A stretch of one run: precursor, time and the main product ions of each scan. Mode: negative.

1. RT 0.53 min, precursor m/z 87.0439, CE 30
# peak_mz,Intensity
59.013,100
56.554,92

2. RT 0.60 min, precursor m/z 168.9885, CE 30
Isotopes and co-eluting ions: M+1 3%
# peak_mz,Intensity
168.989,100
125.096,1
97.065,1
150.988,1
127.050,1
84.950,1
59.013,1

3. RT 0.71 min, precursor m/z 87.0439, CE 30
# peak_mz,Intensity
71.044,100
69.074,89
59.215,83

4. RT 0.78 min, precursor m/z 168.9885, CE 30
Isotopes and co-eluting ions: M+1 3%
# peak_mz,Intensity
168.989,100
125.096,1

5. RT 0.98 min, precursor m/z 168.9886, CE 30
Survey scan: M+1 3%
# peak_mz,Intensity
168.989,100
125.096,5
92.994,2
97.065,2
81.033,2
123.080,1
99.008,1
125.023,1
125.060,1
59.013,1
148.984,1
120.990,1
156.802,1
57.033,1
84.950,1

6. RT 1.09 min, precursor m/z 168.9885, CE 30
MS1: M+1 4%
# peak_mz,Intensity
168.989,100
125.096,5
96.959,1
125.060,1
85.040,1
97.028,1
134.865,1
125.023,1
150.988,1
110.975,1
59.013,1
97.065,1
69.033,1
108.044,1
127.050,1

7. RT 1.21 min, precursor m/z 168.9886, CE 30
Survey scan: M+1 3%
# peak_mz,Intensity
168.989,100
125.096,2
125.060,2
96.959,1
97.065,1
150.988,1
127.050,1

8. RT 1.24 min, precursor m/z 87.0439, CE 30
# peak_mz,Intensity
58.561,100
54.191,96
58.077,82

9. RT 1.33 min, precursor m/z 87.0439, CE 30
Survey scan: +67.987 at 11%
# peak_mz,Intensity
59.013,100
76.772,66
76.681,63

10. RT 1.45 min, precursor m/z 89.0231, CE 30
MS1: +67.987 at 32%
# peak_mz,Intensity
89.023,100
50.337,9
58.134,8
74.686,7
53.339,7
55.603,7
85.707,7

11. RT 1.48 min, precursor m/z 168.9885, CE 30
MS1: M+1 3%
# peak_mz,Intensity
168.988,100
150.988,70
80.917,10
152.967,7
78.919,5
125.096,2
76.970,2
125.060,2
97.065,1
94.980,1

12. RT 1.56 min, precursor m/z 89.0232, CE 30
# peak_mz,Intensity
89.023,100
89.051,92

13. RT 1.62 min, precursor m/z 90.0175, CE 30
# peak_mz,Intensity
90.018,100
61.019,6
67.043,2

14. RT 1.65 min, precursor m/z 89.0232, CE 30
# peak_mz,Intensity
89.023,100
61.019,15
71.040,15
59.037,11

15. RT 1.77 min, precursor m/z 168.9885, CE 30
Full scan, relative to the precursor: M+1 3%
# peak_mz,Intensity
168.989,100
87.008,4
151.059,4
126.030,3
150.988,3
123.063,2
98.035,2
125.096,1
167.054,1
97.065,1
125.060,1
98.023,1
125.034,1
126.021,1

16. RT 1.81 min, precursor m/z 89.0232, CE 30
# peak_mz,Intensity
89.023,100
61.019,35
59.013,7

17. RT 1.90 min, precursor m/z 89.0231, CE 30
# peak_mz,Intensity
89.023,100
61.019,34
60.016,8

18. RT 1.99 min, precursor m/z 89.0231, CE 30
# peak_mz,Intensity
89.023,100
61.019,23
60.016,9
60.987,7

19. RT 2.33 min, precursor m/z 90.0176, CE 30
# peak_mz,Intensity
90.018,100
61.019,5
63.217,3
54.072,3

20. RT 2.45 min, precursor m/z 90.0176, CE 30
# peak_mz,Intensity
90.018,100
90.009,14

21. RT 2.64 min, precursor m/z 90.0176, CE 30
# peak_mz,Intensity
90.018,100
87.896,7

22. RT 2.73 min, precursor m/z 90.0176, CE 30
# peak_mz,Intensity
90.018,100
70.081,10
82.888,9

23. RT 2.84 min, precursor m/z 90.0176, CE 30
# peak_mz,Intensity
90.018,100
84.938,10
74.055,8

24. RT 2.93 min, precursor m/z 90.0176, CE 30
# peak_mz,Intensity
90.018,100
85.116,16

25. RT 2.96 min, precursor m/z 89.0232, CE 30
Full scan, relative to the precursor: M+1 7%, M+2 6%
# peak_mz,Intensity
89.023,100
77.412,3
87.131,3
76.018,3
77.861,3
82.941,3

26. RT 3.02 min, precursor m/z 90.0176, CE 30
# peak_mz,Intensity
90.017,100
82.942,15

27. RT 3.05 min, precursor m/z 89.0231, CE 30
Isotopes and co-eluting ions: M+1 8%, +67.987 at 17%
# peak_mz,Intensity
89.023,100
59.012,3
52.045,3

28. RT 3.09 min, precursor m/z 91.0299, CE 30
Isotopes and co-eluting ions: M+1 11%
# peak_mz,Intensity
91.030,100
50.002,7

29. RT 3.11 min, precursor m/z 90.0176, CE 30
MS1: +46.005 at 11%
# peak_mz,Intensity
90.018,100
85.909,15
54.082,15

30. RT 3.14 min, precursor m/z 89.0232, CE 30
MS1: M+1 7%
# peak_mz,Intensity
89.023,100
76.611,3
59.154,3
87.008,2

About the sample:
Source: Homo sapiens
Instrument: Thermo Q Exactive Plus Orbitrap
Material: cultured cells
Genotype: wild type
Strain: H441
Treatment: vehicle (DMSO)
Method: HILIC amide, negative mode, 1,2-13C-glucose labelling
This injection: sample source: H441 Human Lung Cancer Cell
Project: NRF2 supports non-small cell lung cancer growth independently of CBP/p300-enhanced glutathione synthesis: Using 1,2-13C-glucose to measure PPP Flux in A549 cells (Part 3 of 3)
Repository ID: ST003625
